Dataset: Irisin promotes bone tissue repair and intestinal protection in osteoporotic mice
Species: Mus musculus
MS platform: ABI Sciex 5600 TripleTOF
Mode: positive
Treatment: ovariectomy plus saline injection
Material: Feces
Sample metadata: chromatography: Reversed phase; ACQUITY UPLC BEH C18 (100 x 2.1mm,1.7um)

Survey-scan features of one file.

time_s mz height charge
267 403.2477 1.4e6 -
267 513.3533 9.9e5 -
267 346.1367 9.6e5 -
267 301.1547 7.2e5 -
268 353.1383 5.9e6 1
268 397.3092 5.3e6 1
268 415.3206 3.9e6 1
268 687.2430 2.5e6 -
268 294.1520 1.7e6 -
268 669.2317 1.3e6 -
268 548.3248 8.3e5 -
268 193.1221 1.5e6 -
268 115.0543 1.5e6 -
268 244.0967 1.3e6 -
268 466.3163 1.0e6 -
268 155.0853 8.1e5 -
268 833.5760 8.0e5 -
268 374.2968 7.7e5 -
268 224.0915 7.3e5 -
268 137.0960 7.1e5 -
269 91.0546 6.6e6 -
269 105.0700 6.3e6 -
269 161.1323 4.8e6 -
269 145.1010 4.6e6 -
269 491.1697 4.4e6 1
269 337.1546 4.3e6 1
269 345.2783 4.3e6 1
269 173.1324 4.2e6 -
269 133.1010 4.0e6 -
269 147.1166 4.0e6 -
269 409.2950 3.9e6 1
269 345.1331 3.8e6 -
269 319.2418 3.6e6 1
269 90.8420 3.2e6 -
269 275.2004 3.2e6 -
269 135.1166 3.1e6 -
269 195.1378 2.8e6 -
269 371.1489 2.3e6 -
269 117.0699 2.1e6 -
269 93.3175 1.9e6 -
269 207.1378 1.9e6 -
269 327.2679 1.9e6 -
269 199.1479 1.9e6 -
269 273.1847 1.9e6 -
269 245.1534 1.8e6 -
269 157.1010 1.8e6 -
269 129.0698 1.7e6 -
269 90.9535 1.6e6 -
269 185.1323 1.6e6 -
269 143.0854 1.6e6 -
269 469.7959 1.6e6 -
269 187.1479 1.6e6 -
269 209.1534 1.5e6 -
269 241.1947 1.5e6 -
269 391.2574 1.4e6 -
269 414.2990 1.3e6 -
269 165.1272 1.3e6 -
269 501.3203 1.2e6 -
269 259.1691 1.2e6 -
269 341.1385 1.1e6 -
269 542.2893 1.1e6 -
269 287.2003 1.0e6 -
269 227.1791 9.9e5 -
269 837.5578 9.7e5 -
269 261.1846 9.5e5 -
269 179.1430 9.4e5 -
269 504.3398 8.9e5 -
269 88.8149 8.7e5 -
269 323.2579 8.6e5 -
269 189.1272 8.5e5 -
269 83.0497 7.6e5 -
269 273.2212 7.5e5 -
269 299.2005 7.3e5 -
270 131.0854 3.5e6 -
270 443.3154 3.0e6 1
270 211.1327 2.9e6 -
270 293.2109 2.7e6 -
270 93.0702 2.4e6 -
270 255.2106 2.4e6 -
270 235.1691 2.1e6 -
270 247.1690 2.1e6 -
270 426.3210 2.0e6 -
270 213.1635 1.8e6 -
270 181.1221 1.6e6 -
270 593.3335 1.5e6 -
270 185.1535 1.5e6 -
270 303.1226 1.3e6 -
270 177.1272 1.3e6 -
270 309.2574 1.3e6 -
270 128.0620 1.3e6 -
270 325.2520 1.2e6 -
270 289.2158 1.2e6 -
270 167.1429 1.1e6 -
270 705.3493 1.1e6 -
270 171.1167 9.8e5 -
270 175.1116 9.5e5 -
270 217.1587 9.5e5 -
270 99.1351 9.3e5 -
270 219.1378 8.7e5 -
270 109.0649 7.7e5 -
270 142.0775 7.6e5 -
270 274.1561 6.9e5 -
270 296.2300 6.9e5 -
271 300.1991 3.4e6 -
271 408.3102 3.0e6 -
271 266.1068 1.8e6 -
271 491.3370 1.3e6 -
271 688.2462 1.1e6 -
271 421.3458 8.8e5 -
271 383.1127 7.3e5 -
271 191.0701 4.0e6 -
271 264.2320 3.1e6 -
271 439.3566 2.7e6 -
271 503.3365 2.6e6 -
271 429.2998 2.4e6 -
271 485.3260 1.9e6 -
271 451.3176 1.7e6 -
271 457.3673 1.6e6 -
271 675.2069 1.5e6 -
271 306.1779 1.1e6 -
271 597.2325 9.2e5 -
271 134.0811 8.4e5 -
271 445.2945 7.6e5 -
271 345.0969 7.2e5 -
271 294.6509 7.2e5 -
271 139.0753 7.0e5 -
272 346.2222 3.0e6 -
272 305.1744 3.0e6 -
272 271.2268 2.1e6 -
272 363.3006 1.9e6 -
272 222.1124 1.8e6 -
272 467.3148 1.1e6 -
272 275.1753 1.1e6 -
272 233.1534 9.4e5 -
272 235.2055 7.3e5 -
273 413.3050 5.1e6 1
273 459.3105 4.3e6 1
273 345.2421 4.0e6 1
273 327.2315 3.7e6 1
273 253.2161 2.6e6 -
273 789.5507 1.2e6 1
273 328.2122 9.2e5 -
273 326.2323 2.3e6 -
273 210.1124 2.0e6 -
273 424.2519 1.9e6 -
273 875.6227 1.9e6 1
273 449.3258 1.9e6 -
273 121.0284 1.7e6 -
273 365.3165 1.4e6 -
273 182.1175 1.2e6 -
273 347.3059 9.9e5 -
273 464.2676 9.7e5 -
274 417.3362 6.3e6 1
274 297.2422 5.0e6 1
274 421.3061 3.7e6 1
274 279.2317 2.7e6 -
274 315.2527 2.7e6 -
274 373.2929 2.5e6 -
274 400.3290 1.7e6 -
274 329.1014 1.5e6 -
274 461.3266 1.3e6 -
274 344.1891 1.2e6 -
274 244.6374 1.1e6 -
274 382.2582 9.6e5 -
274 422.2894 8.9e5 -
274 254.1388 8.2e5 -
274 141.1385 7.8e5 -
274 434.3347 7.2e5 -
275 333.2631 5.4e6 -
275 411.3253 5.1e6 1
275 303.1702 2.8e6 -
275 505.3155 1.7e6 -
275 632.9140 1.2e6 -
275 393.3144 1.1e6 -
275 506.3190 9.1e5 -
275 191.1276 7.8e5 -
275 486.3292 7.3e5 -
275 514.3191 6.1e6 1
275 453.2999 3.3e6 1
275 357.2786 3.1e6 1
275 496.3092 2.9e6 -
275 478.2983 1.7e6 -
275 191.1428 1.2e6 -
275 941.5992 1.0e6 -
275 407.2928 9.1e5 -
275 653.3534 7.9e5 -
276 341.2475 7.0e6 1
276 399.3256 6.1e6 -
276 519.3133 3.5e6 1
276 803.5660 2.6e6 1
276 441.3000 1.5e6 -
276 412.3056 1.2e6 -
276 435.3472 1.1e6 -
276 289.2525 7.8e5 -
276 125.9862 7.4e5 -
277 480.3142 5.9e6 1
277 329.2476 5.7e6 1
277 347.2581 5.0e6 1
277 459.3473 1.3e6 -
277 377.2681 1.0e6 -
